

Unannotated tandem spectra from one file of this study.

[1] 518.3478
peak;ProductMz;abundance
1;518.348;999
